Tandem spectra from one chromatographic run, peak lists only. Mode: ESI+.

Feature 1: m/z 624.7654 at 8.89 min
{"peakList": {"245.938": 2, "287.946": 2, "331.953": 2, "393.972": 3, "455.988": 2, "475.994": 2, "477.989": 3, "540.005": 7, "558.017": 3, "622.029": 100, "623.032": 18, "624.757": 7}}

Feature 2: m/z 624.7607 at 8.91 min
{"peakList": {"393.971": 2, "475.992": 2, "477.989": 2, "540.007": 7, "558.018": 3, "622.029": 100, "623.032": 19, "624.757": 9}}

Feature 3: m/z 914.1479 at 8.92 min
{"peakList": {"99.080": 33, "101.097": 34, "115.075": 44, "117.090": 100, "157.120": 35, "175.132": 53, "208.137": 28, "215.146": 37, "233.175": 49, "244.167": 47, "273.189": 60, "302.210": 36, "311.332": 29, "331.227": 36, "447.296": 57, "491.318": 30, "505.334": 57, "563.375": 47, "607.406": 27, "621.420": 35, "679.461": 56, "723.487": 31, "737.499": 51, "781.536": 33, "795.539": 42, "839.569": 28, "897.617": 26, "910.114": 62}}

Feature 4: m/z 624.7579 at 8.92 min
{"peakList": {"245.936": 2, "287.946": 2, "331.953": 2, "393.972": 3, "413.977": 3, "475.991": 4, "477.988": 3, "540.006": 10, "558.016": 4, "622.029": 100, "623.032": 17, "624.757": 13}}

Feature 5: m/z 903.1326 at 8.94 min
{"peakList": {"87.043": 4, "99.079": 4, "101.094": 2, "115.074": 4, "117.090": 9, "137.106": 2, "159.137": 2, "161.118": 2, "175.133": 9, "226.169": 2, "233.172": 4, "255.190": 2, "262.198": 3, "291.217": 6, "313.232": 2, "349.250": 2, "447.291": 3, "505.331": 2, "621.419": 2, "679.458": 3, "737.503": 2, "899.626": 3, "900.146": 6, "900.596": 2, "900.652": 5, "901.145": 6, "901.617": 22, "903.125": 100}}

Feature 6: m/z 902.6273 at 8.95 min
{"peakList": {"87.042": 1, "99.079": 2, "101.095": 2, "115.074": 3, "117.090": 6, "157.123": 3, "159.138": 2, "166.125": 2, "175.132": 5, "195.149": 2, "233.174": 6, "255.187": 1, "262.194": 1, "273.188": 1, "291.215": 3, "313.226": 1, "320.242": 2, "447.299": 2, "483.348": 1, "505.330": 2, "563.379": 2, "621.418": 2, "737.502": 2, "899.148": 2, "899.642": 2, "900.142": 9, "900.647": 10, "902.623": 100}}

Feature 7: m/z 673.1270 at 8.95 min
{"peakList": {"87.043": 5, "99.080": 5, "101.092": 3, "108.086": 6, "117.091": 16, "137.105": 7, "157.121": 5, "166.126": 6, "175.133": 9, "177.120": 3, "186.125": 3, "195.148": 4, "206.137": 2, "215.143": 3, "233.176": 5, "243.158": 2, "254.176": 2, "273.191": 4, "325.221": 3, "392.239": 3, "417.256": 2, "463.291": 3, "505.330": 2, "561.358": 2, "669.520": 3, "671.132": 2, "671.466": 6, "673.120": 100}}

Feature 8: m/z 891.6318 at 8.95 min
{"peakList": {"81.030": 35, "99.080": 52, "101.095": 35, "115.075": 58, "117.091": 76, "175.133": 94, "186.123": 56, "215.146": 67, "233.172": 43, "244.165": 72, "273.185": 99, "302.210": 80, "331.228": 77, "360.251": 44, "389.252": 60, "447.294": 58, "505.334": 50, "506.341": 39, "563.375": 67, "619.393": 43, "621.417": 57, "679.461": 62, "737.499": 100, "795.540": 61, "853.589": 59, "887.606": 62, "888.100": 69, "888.599": 53}}

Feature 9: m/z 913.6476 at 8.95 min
{"peakList": {"99.079": 82, "101.095": 53, "115.074": 55, "117.090": 100, "157.121": 71, "175.136": 83, "186.125": 58, "215.146": 70, "233.174": 61, "235.160": 46, "244.166": 91, "266.177": 54, "273.188": 52, "302.207": 69, "311.330": 48, "331.221": 54, "433.277": 50, "447.296": 82, "505.334": 57, "563.374": 91, "665.443": 57, "679.456": 52, "723.484": 48, "839.568": 66, "909.618": 73, "910.119": 75, "910.601": 58, "911.622": 50}}

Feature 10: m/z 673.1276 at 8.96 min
{"peakList": {"87.043": 4, "99.079": 6, "101.094": 3, "103.074": 2, "108.086": 12, "115.075": 3, "117.089": 9, "137.104": 3, "157.098": 2, "175.130": 7, "176.139": 2, "195.145": 2, "195.807": 3, "215.155": 4, "233.174": 6, "238.824": 2, "243.159": 3, "244.163": 4, "247.836": 2, "273.189": 2, "325.222": 2, "389.245": 4, "405.243": 2, "447.304": 2, "505.335": 2, "671.134": 2, "671.461": 4, "673.119": 100}}

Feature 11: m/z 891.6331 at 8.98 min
{"peakList": {"99.080": 36, "115.074": 45, "117.090": 92, "157.119": 44, "175.133": 63, "186.124": 65, "215.145": 85, "233.176": 54, "244.165": 86, "273.187": 98, "302.207": 100, "302.710": 38, "331.226": 68, "360.247": 41, "389.255": 55, "447.293": 70, "503.320": 40, "505.336": 84, "563.376": 59, "621.418": 70, "679.461": 90, "680.459": 34, "737.504": 80, "738.505": 33, "795.549": 57, "853.588": 44, "887.600": 32, "888.104": 43}}

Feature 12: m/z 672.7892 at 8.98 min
{"peakList": {"87.043": 3, "99.080": 4, "101.094": 2, "108.085": 4, "115.074": 3, "117.091": 5, "133.086": 2, "137.107": 4, "166.128": 4, "175.134": 5, "195.146": 3, "195.804": 2, "233.175": 5, "243.157": 2, "273.187": 2, "331.221": 3, "333.190": 2, "389.252": 3, "433.276": 2, "446.276": 2, "447.290": 3, "505.333": 4, "563.371": 2, "621.426": 2, "669.531": 2, "670.443": 2, "671.142": 2, "672.786": 100}}

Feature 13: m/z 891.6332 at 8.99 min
{"peakList": {"99.079": 28, "101.096": 37, "115.075": 34, "117.090": 63, "157.121": 30, "175.133": 60, "186.123": 65, "215.145": 78, "233.174": 35, "244.165": 82, "273.188": 100, "302.208": 77, "302.709": 28, "331.230": 46, "331.731": 20, "360.249": 23, "389.264": 34, "447.297": 36, "505.336": 41, "561.359": 22, "563.380": 48, "621.420": 50, "679.460": 48, "737.499": 55, "795.544": 39, "853.585": 28, "888.099": 36, "888.604": 21}}

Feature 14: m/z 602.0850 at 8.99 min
{"peakList": {"81.030": 16, "99.079": 14, "108.085": 20, "115.076": 18, "117.091": 41, "137.105": 14, "175.131": 23, "186.125": 20, "215.147": 14, "233.176": 25, "244.167": 16, "247.829": 29, "248.163": 22, "267.176": 20, "273.188": 18, "351.223": 16, "380.242": 18, "389.249": 22, "409.268": 29, "409.766": 14, "411.361": 100, "412.365": 38, "438.288": 22, "445.275": 14, "447.293": 26, "467.305": 14, "496.330": 15, "505.334": 26}}

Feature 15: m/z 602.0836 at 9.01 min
{"peakList": {"81.029": 23, "99.079": 16, "108.086": 16, "117.091": 35, "157.120": 19, "175.133": 22, "186.124": 23, "215.144": 20, "228.817": 20, "233.175": 21, "244.166": 19, "247.829": 33, "248.162": 14, "267.176": 17, "273.189": 14, "371.242": 13, "380.243": 26, "389.252": 24, "409.266": 28, "409.768": 14, "411.362": 100, "412.362": 37, "438.288": 15, "438.790": 13, "447.290": 32, "467.309": 24, "467.808": 15, "496.327": 17}}

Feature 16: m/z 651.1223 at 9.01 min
{"peakList": {"81.032": 50, "87.043": 48, "99.080": 43, "101.095": 35, "108.086": 55, "117.088": 86, "157.118": 32, "166.124": 34, "172.104": 32, "175.134": 100, "228.815": 35, "233.172": 52, "395.248": 31, "409.269": 58, "419.259": 55, "424.273": 32, "431.787": 34, "433.284": 34, "447.294": 35, "453.799": 40, "458.305": 30, "460.298": 41, "489.322": 45, "506.341": 30, "511.340": 40, "648.420": 35, "648.762": 46, "649.464": 46}}

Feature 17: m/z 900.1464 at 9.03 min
{"peakList": {"99.082": 7, "101.096": 7, "115.074": 17, "117.090": 16, "157.122": 9, "175.133": 13, "186.125": 8, "233.174": 7, "244.163": 8, "273.190": 14, "331.727": 10, "389.257": 18, "418.293": 9, "445.275": 7, "447.297": 19, "505.337": 15, "506.337": 14, "563.369": 15, "564.385": 7, "621.418": 18, "679.464": 19, "680.466": 8, "737.507": 19, "738.503": 9, "795.538": 17, "853.578": 13, "892.142": 9, "900.146": 100}}

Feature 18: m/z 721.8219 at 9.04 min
{"peakList": {"87.044": 3, "99.080": 4, "101.056": 2, "108.083": 5, "115.074": 3, "117.091": 7, "137.115": 2, "157.120": 3, "166.127": 4, "175.133": 4, "186.121": 2, "233.174": 6, "235.155": 2, "253.164": 3, "309.214": 2, "331.219": 2, "389.248": 4, "419.263": 2, "445.277": 2, "491.317": 2, "505.331": 3, "561.364": 2, "679.460": 4, "718.029": 3, "719.508": 4, "719.839": 5, "720.158": 6, "721.819": 100}}

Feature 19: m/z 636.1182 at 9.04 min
{"peakList": {"87.043": 20, "99.079": 27, "101.094": 12, "108.085": 21, "115.073": 18, "117.090": 100, "137.106": 19, "157.119": 11, "166.123": 10, "175.133": 42, "186.122": 15, "233.172": 36, "243.155": 12, "247.829": 17, "248.163": 11, "291.217": 13, "301.202": 14, "387.234": 14, "389.249": 14, "445.278": 12, "447.294": 19, "460.303": 14, "460.800": 12, "467.310": 11, "505.335": 11, "633.417": 21, "633.763": 23, "634.420": 11}}

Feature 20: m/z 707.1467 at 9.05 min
{"peakList": {"81.031": 5, "87.045": 3, "99.081": 5, "117.090": 10, "133.087": 3, "137.111": 5, "157.124": 6, "166.128": 3, "175.132": 5, "186.125": 3, "205.144": 3, "231.158": 3, "233.176": 10, "321.696": 4, "330.205": 3, "331.221": 3, "405.249": 3, "447.296": 4, "449.270": 3, "505.329": 4, "607.407": 3, "658.099": 3, "665.463": 4, "703.478": 3, "704.493": 3, "705.156": 3, "705.492": 14, "707.143": 100}}

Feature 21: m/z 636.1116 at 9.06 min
{"peakList": {"81.030": 25, "87.043": 17, "99.079": 25, "101.095": 19, "108.086": 41, "115.073": 35, "117.090": 100, "137.106": 37, "157.123": 25, "166.128": 24, "175.133": 77, "186.123": 24, "195.148": 18, "215.145": 29, "233.175": 59, "243.159": 18, "244.165": 22, "247.830": 36, "248.164": 18, "267.178": 24, "273.189": 18, "389.246": 18, "402.262": 15, "409.263": 20, "438.284": 22, "460.307": 17, "633.430": 17, "633.753": 26}}

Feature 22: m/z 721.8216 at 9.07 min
{"peakList": {"87.043": 2, "99.080": 3, "101.095": 3, "107.071": 2, "108.086": 6, "115.075": 4, "117.090": 6, "157.125": 3, "159.141": 2, "166.125": 3, "175.132": 3, "186.123": 2, "215.149": 3, "233.179": 3, "325.879": 2, "375.216": 2, "453.282": 2, "490.320": 2, "503.322": 2, "511.336": 2, "521.333": 2, "526.359": 2, "667.441": 2, "714.154": 2, "718.516": 3, "719.842": 4, "720.163": 5, "721.818": 100}}

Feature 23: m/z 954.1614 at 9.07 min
{"peakList": {"99.078": 2, "115.073": 2, "117.089": 2, "157.107": 2, "175.134": 3, "204.157": 1, "233.175": 3, "262.202": 1, "284.210": 1, "291.214": 1, "331.225": 2, "349.275": 1, "447.291": 1, "563.372": 2, "607.395": 1, "679.455": 1, "737.502": 2, "795.535": 1, "796.560": 1, "839.553": 1, "949.695": 1, "950.166": 1, "950.671": 1, "951.173": 3, "951.673": 7, "952.174": 5, "952.648": 15, "954.160": 100}}

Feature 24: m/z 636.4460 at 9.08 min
{"peakList": {"81.031": 20, "87.043": 23, "99.079": 31, "108.085": 54, "115.075": 49, "117.090": 100, "137.106": 55, "166.128": 28, "175.132": 83, "186.124": 43, "215.145": 34, "233.174": 46, "243.159": 31, "244.165": 36, "247.829": 46, "248.162": 31, "267.177": 30, "301.199": 20, "302.205": 20, "389.250": 22, "402.259": 23, "409.269": 28, "431.278": 25, "447.297": 19, "460.302": 19, "489.318": 22, "633.426": 19, "633.754": 28}}

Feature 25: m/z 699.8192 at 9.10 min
{"peakList": {"81.031": 31, "87.041": 24, "101.096": 22, "108.085": 34, "115.074": 55, "117.089": 100, "157.122": 26, "166.130": 43, "175.131": 71, "201.132": 26, "223.147": 28, "233.175": 45, "244.166": 23, "255.156": 22, "388.249": 32, "405.240": 25, "446.783": 27, "447.297": 23, "475.299": 30, "504.826": 28, "505.331": 26, "579.370": 23, "643.437": 43, "643.766": 46, "644.104": 39, "696.971": 23, "697.455": 45, "698.124": 31}}

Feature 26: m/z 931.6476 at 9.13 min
{"peakList": {"87.044": 1, "99.079": 2, "101.094": 2, "117.090": 4, "157.126": 1, "166.124": 2, "175.132": 3, "197.150": 1, "226.168": 2, "233.176": 3, "244.167": 2, "255.188": 1, "273.185": 1, "291.220": 2, "320.235": 1, "429.283": 1, "505.333": 2, "563.375": 2, "621.421": 2, "679.455": 2, "737.501": 2, "909.622": 1, "912.625": 1, "928.138": 1, "928.651": 2, "929.171": 5, "929.668": 6, "931.644": 100}}

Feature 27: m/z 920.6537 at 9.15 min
{"peakList": {"87.043": 38, "99.080": 40, "115.076": 60, "117.091": 57, "157.120": 63, "159.136": 34, "175.133": 71, "215.147": 53, "233.177": 48, "244.165": 61, "273.187": 85, "302.207": 100, "387.235": 43, "389.268": 33, "418.291": 43, "447.295": 65, "503.320": 33, "505.336": 75, "563.375": 57, "619.395": 35, "621.418": 85, "679.460": 94, "737.501": 68, "795.544": 58, "853.587": 47, "916.621": 42, "917.126": 59, "917.622": 46}}

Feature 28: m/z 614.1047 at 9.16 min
{"peakList": {"81.031": 34, "87.042": 29, "99.079": 40, "101.096": 26, "108.085": 90, "115.073": 28, "117.090": 100, "137.105": 49, "157.122": 22, "166.127": 59, "175.133": 62, "185.116": 15, "186.125": 40, "195.149": 23, "195.806": 20, "204.152": 14, "215.151": 47, "224.169": 29, "233.176": 44, "244.166": 23, "273.184": 18, "291.217": 25, "302.208": 16, "331.212": 14, "389.250": 31, "447.291": 30, "505.336": 40, "563.377": 25}}

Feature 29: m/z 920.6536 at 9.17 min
{"peakList": {"87.044": 42, "99.080": 41, "115.075": 53, "117.090": 92, "157.123": 58, "159.137": 38, "175.131": 68, "186.124": 83, "233.174": 37, "244.167": 88, "273.185": 82, "302.206": 49, "331.215": 41, "360.249": 42, "389.254": 46, "447.298": 62, "505.336": 79, "561.372": 39, "563.377": 79, "621.420": 100, "679.463": 82, "737.503": 82, "795.544": 77, "853.587": 67, "911.640": 49, "916.619": 58, "917.127": 69, "917.626": 52}}

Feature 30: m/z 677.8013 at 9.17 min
{"peakList": {"81.030": 6, "87.045": 5, "99.079": 11, "108.085": 11, "115.073": 6, "117.090": 21, "137.104": 4, "157.123": 9, "166.130": 6, "175.133": 13, "186.121": 12, "195.151": 6, "195.805": 4, "215.145": 7, "233.174": 8, "273.189": 5, "291.217": 4, "301.198": 4, "325.222": 4, "447.289": 5, "621.416": 7, "674.491": 11, "674.993": 6, "675.447": 6, "675.490": 7, "675.808": 4, "676.132": 5, "677.792": 100}}

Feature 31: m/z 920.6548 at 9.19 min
{"peakList": {"99.080": 49, "101.095": 51, "115.075": 48, "117.090": 100, "157.122": 38, "175.132": 65, "186.124": 54, "215.145": 54, "233.176": 43, "244.167": 63, "273.187": 70, "302.208": 79, "331.228": 52, "389.256": 55, "447.295": 69, "505.334": 52, "563.374": 58, "621.422": 84, "679.460": 73, "737.498": 70, "738.508": 33, "795.544": 55, "853.583": 41, "911.630": 48, "912.633": 32, "916.624": 69, "917.125": 86, "917.621": 69}}

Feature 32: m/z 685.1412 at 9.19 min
{"peakList": {"81.029": 22, "87.043": 20, "99.080": 41, "108.085": 37, "115.076": 46, "117.091": 100, "137.106": 23, "157.120": 41, "175.133": 60, "233.176": 33, "247.830": 43, "273.186": 21, "331.217": 21, "388.239": 23, "405.249": 32, "417.262": 32, "447.296": 37, "463.283": 20, "467.316": 23, "475.304": 21, "579.369": 22, "621.427": 24, "628.764": 35, "629.427": 23, "682.119": 22, "682.469": 25, "682.783": 31, "683.492": 26}}

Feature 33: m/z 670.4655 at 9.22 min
{"peakList": {"81.030": 43, "87.041": 34, "99.079": 48, "108.085": 59, "115.072": 31, "117.091": 100, "157.121": 55, "175.129": 66, "233.176": 57, "243.159": 27, "244.168": 34, "267.179": 48, "273.183": 33, "291.222": 27, "375.238": 27, "395.251": 36, "424.268": 41, "438.787": 27, "447.294": 37, "453.289": 47, "467.308": 37, "482.320": 27, "511.327": 31, "563.372": 27, "603.408": 34, "667.449": 45, "668.112": 38, "668.443": 31}}

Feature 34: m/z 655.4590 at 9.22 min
{"peakList": {"81.031": 23, "99.080": 28, "101.096": 15, "108.085": 52, "115.074": 23, "117.090": 100, "137.108": 20, "157.124": 14, "175.133": 36, "185.117": 13, "195.147": 21, "215.148": 25, "233.175": 31, "243.162": 19, "247.827": 38, "262.836": 20, "301.203": 18, "380.247": 16, "389.251": 14, "409.270": 14, "431.276": 16, "447.289": 21, "563.374": 16, "652.766": 33, "653.100": 33, "653.432": 33, "653.686": 24, "653.765": 18}}

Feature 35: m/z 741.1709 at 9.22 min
{"peakList": {"99.084": 4, "101.094": 3, "115.074": 4, "117.090": 10, "157.120": 6, "161.116": 4, "175.133": 7, "195.148": 4, "233.177": 6, "260.149": 3, "267.160": 3, "302.213": 4, "361.202": 3, "389.246": 5, "447.287": 3, "485.284": 5, "503.314": 4, "531.370": 3, "621.414": 3, "679.457": 3, "695.451": 3, "737.503": 4, "737.584": 4, "738.484": 6, "739.190": 5, "739.509": 10, "739.597": 3, "741.165": 100}}

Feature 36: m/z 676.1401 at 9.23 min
{"peakList": {"81.031": 53, "99.079": 48, "101.097": 47, "108.084": 39, "115.074": 50, "117.089": 100, "137.106": 42, "157.122": 30, "166.127": 64, "175.135": 55, "186.124": 62, "215.147": 36, "233.175": 93, "273.186": 31, "389.251": 43, "447.292": 48, "453.303": 30, "505.332": 48, "561.364": 31, "563.380": 35, "621.418": 36, "622.422": 28, "672.447": 46, "672.784": 81, "673.127": 27, "673.458": 45, "674.496": 94, "676.145": 52}}

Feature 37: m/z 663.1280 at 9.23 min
{"peakList": {"81.030": 29, "87.044": 37, "99.079": 49, "101.094": 30, "108.085": 87, "115.074": 39, "117.090": 100, "137.105": 39, "157.124": 25, "166.127": 48, "175.132": 87, "185.116": 27, "186.123": 50, "195.150": 22, "195.802": 34, "206.141": 23, "215.151": 28, "233.174": 61, "235.164": 19, "244.164": 28, "273.186": 23, "291.216": 18, "302.208": 22, "438.286": 19, "447.294": 24, "505.336": 26, "621.422": 33, "661.467": 54}}

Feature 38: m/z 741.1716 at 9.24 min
{"peakList": {"89.061": 2, "99.078": 2, "101.095": 4, "115.074": 5, "117.090": 5, "137.107": 5, "157.119": 3, "166.130": 5, "175.131": 6, "186.122": 2, "206.141": 3, "215.143": 3, "233.170": 3, "291.223": 3, "446.284": 5, "469.297": 2, "481.311": 2, "505.334": 2, "563.375": 3, "677.792": 3, "692.128": 4, "721.485": 2, "737.492": 5, "738.511": 4, "739.173": 5, "739.510": 17, "739.585": 2, "741.166": 100}}

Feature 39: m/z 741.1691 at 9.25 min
{"peakList": {"81.032": 2, "87.043": 2, "99.079": 5, "108.086": 5, "117.089": 6, "137.109": 2, "157.122": 4, "166.129": 3, "175.135": 3, "233.174": 3, "321.209": 2, "352.249": 2, "462.317": 2, "475.804": 3, "485.287": 2, "547.368": 2, "551.335": 2, "555.363": 2, "561.373": 2, "687.131": 3, "711.476": 2, "726.485": 2, "737.504": 3, "738.023": 2, "738.503": 3, "739.175": 6, "739.524": 7, "741.167": 100}}

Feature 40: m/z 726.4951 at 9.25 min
{"peakList": {"87.042": 4, "99.081": 4, "101.093": 3, "103.073": 3, "108.085": 4, "115.075": 5, "117.089": 9, "133.088": 4, "137.106": 6, "157.123": 5, "175.135": 8, "215.152": 3, "233.173": 7, "275.143": 3, "291.219": 3, "354.894": 4, "362.249": 3, "375.239": 4, "424.775": 4, "447.298": 6, "503.317": 3, "535.334": 3, "701.453": 3, "719.504": 4, "723.472": 3, "724.512": 7, "724.843": 5, "726.491": 100}}

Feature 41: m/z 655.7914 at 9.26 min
{"peakList": {"99.079": 36, "101.095": 21, "108.086": 30, "115.073": 28, "117.090": 100, "137.107": 21, "157.120": 19, "175.131": 53, "186.125": 21, "233.176": 43, "243.159": 33, "247.829": 46, "248.162": 25, "262.839": 18, "267.176": 34, "273.188": 28, "301.202": 18, "302.210": 20, "389.247": 18, "402.258": 22, "438.292": 18, "447.296": 29, "460.299": 26, "467.308": 20, "496.332": 18, "652.768": 31, "653.100": 35, "653.442": 25}}

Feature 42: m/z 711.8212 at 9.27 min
{"peakList": {"89.059": 4, "101.060": 3, "108.083": 3, "115.077": 7, "117.090": 9, "157.120": 4, "159.138": 3, "166.126": 3, "175.131": 6, "186.119": 3, "195.147": 5, "233.175": 7, "235.166": 3, "243.162": 3, "247.831": 3, "289.203": 3, "331.208": 3, "369.250": 3, "389.250": 3, "419.262": 4, "427.275": 3, "447.291": 3, "487.311": 3, "679.478": 3, "704.811": 3, "709.813": 4, "710.171": 7, "711.815": 100}}

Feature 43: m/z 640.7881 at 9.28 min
{"peakList": {"81.029": 29, "87.043": 33, "99.079": 20, "101.093": 19, "108.086": 38, "115.078": 27, "117.090": 100, "137.106": 51, "157.123": 29, "166.127": 41, "175.132": 100, "185.118": 18, "215.146": 15, "233.172": 30, "247.835": 18, "267.176": 18, "273.187": 14, "286.859": 13, "291.216": 28, "325.221": 15, "409.262": 14, "437.277": 15, "438.782": 17, "466.305": 19, "496.327": 14, "621.422": 13, "638.092": 19, "638.427": 35}}

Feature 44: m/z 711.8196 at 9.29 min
{"peakList": {"81.031": 3, "108.085": 8, "117.089": 6, "133.085": 3, "137.105": 3, "157.122": 7, "175.132": 8, "215.142": 4, "233.177": 7, "244.163": 3, "255.160": 3, "273.187": 5, "291.217": 3, "389.263": 3, "433.281": 3, "447.285": 4, "463.283": 3, "476.321": 2, "505.331": 3, "561.362": 3, "563.371": 2, "679.463": 3, "680.460": 2, "708.793": 3, "709.470": 4, "709.838": 6, "710.160": 4, "711.815": 100}}

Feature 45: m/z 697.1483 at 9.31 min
{"peakList": {"99.078": 9, "101.076": 5, "103.073": 4, "108.085": 8, "115.076": 8, "117.091": 5, "137.106": 4, "157.122": 12, "175.132": 6, "195.151": 7, "208.145": 4, "233.177": 9, "243.159": 5, "294.205": 4, "305.863": 5, "325.206": 4, "447.294": 6, "505.335": 9, "561.358": 5, "563.367": 4, "621.418": 6, "677.459": 4, "679.457": 6, "689.821": 6, "693.464": 7, "695.492": 7, "695.534": 5, "697.138": 100}}

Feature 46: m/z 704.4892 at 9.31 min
{"peakList": {"99.081": 62, "108.085": 27, "115.075": 60, "117.089": 100, "175.132": 100, "205.141": 31, "215.149": 27, "233.177": 28, "247.830": 36, "313.198": 32, "388.243": 30, "402.263": 40, "438.289": 63, "445.279": 40, "447.294": 33, "460.302": 29, "463.288": 31, "533.357": 28, "562.369": 48, "563.380": 31, "647.767": 32, "648.103": 37, "648.443": 51, "648.775": 45, "701.505": 27, "701.801": 49, "702.473": 40, "702.509": 29}}

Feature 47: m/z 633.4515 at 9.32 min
{"peakList": {"81.031": 24, "87.043": 28, "99.079": 23, "108.084": 100, "115.074": 44, "117.089": 26, "137.109": 23, "157.122": 29, "166.126": 30, "175.132": 48, "195.149": 20, "206.137": 17, "215.150": 64, "233.173": 53, "235.162": 14, "244.165": 14, "253.848": 16, "273.187": 19, "279.863": 13, "281.194": 13, "331.206": 16, "429.284": 14, "447.296": 23, "505.346": 25, "563.378": 21, "621.422": 17, "630.911": 20, "631.420": 21}}

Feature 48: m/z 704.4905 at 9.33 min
{"peakList": {"99.080": 24, "115.075": 47, "117.090": 100, "157.122": 26, "175.133": 68, "186.122": 19, "233.175": 41, "263.171": 16, "267.178": 19, "301.192": 17, "402.251": 24, "424.271": 46, "438.290": 39, "447.293": 26, "460.299": 28, "489.311": 23, "505.336": 32, "533.347": 16, "540.359": 21, "541.404": 16, "621.426": 21, "648.114": 38, "648.437": 38, "679.461": 20, "701.458": 41, "701.805": 32, "702.131": 29, "702.464": 18}}

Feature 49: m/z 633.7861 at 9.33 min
{"peakList": {"81.030": 26, "99.080": 35, "101.095": 22, "108.083": 64, "115.074": 28, "117.090": 100, "137.106": 39, "157.105": 18, "157.122": 16, "166.126": 44, "175.133": 51, "186.123": 25, "195.150": 24, "195.804": 24, "206.138": 20, "215.153": 44, "233.176": 43, "235.161": 17, "244.166": 22, "253.846": 19, "291.217": 18, "389.251": 27, "447.294": 43, "505.335": 26, "563.374": 19, "621.422": 18, "631.418": 18, "631.660": 16}}

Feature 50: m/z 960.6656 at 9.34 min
{"peakList": {"117.091": 2, "157.118": 1, "159.119": 1, "166.128": 2, "175.135": 3, "215.153": 1, "233.177": 2, "389.253": 1, "447.295": 1, "505.333": 2, "561.347": 1, "563.371": 2, "621.415": 2, "622.423": 1, "679.463": 2, "738.494": 1, "795.536": 2, "853.596": 2, "911.616": 1, "932.158": 1, "952.953": 1, "957.182": 3, "957.656": 1, "957.705": 2, "958.194": 5, "958.600": 1, "958.682": 5, "960.666": 100}}

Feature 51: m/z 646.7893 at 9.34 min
{"peakList": {"81.031": 21, "87.043": 37, "99.079": 87, "101.095": 21, "108.086": 100, "115.074": 45, "117.090": 95, "137.107": 35, "157.103": 32, "157.121": 46, "166.126": 44, "175.131": 52, "185.118": 26, "186.123": 36, "195.152": 21, "215.149": 33, "233.174": 68, "244.166": 26, "267.181": 39, "273.189": 44, "302.209": 21, "389.248": 27, "447.288": 54, "505.331": 54, "603.412": 28, "621.417": 71, "643.436": 25, "644.434": 22}}
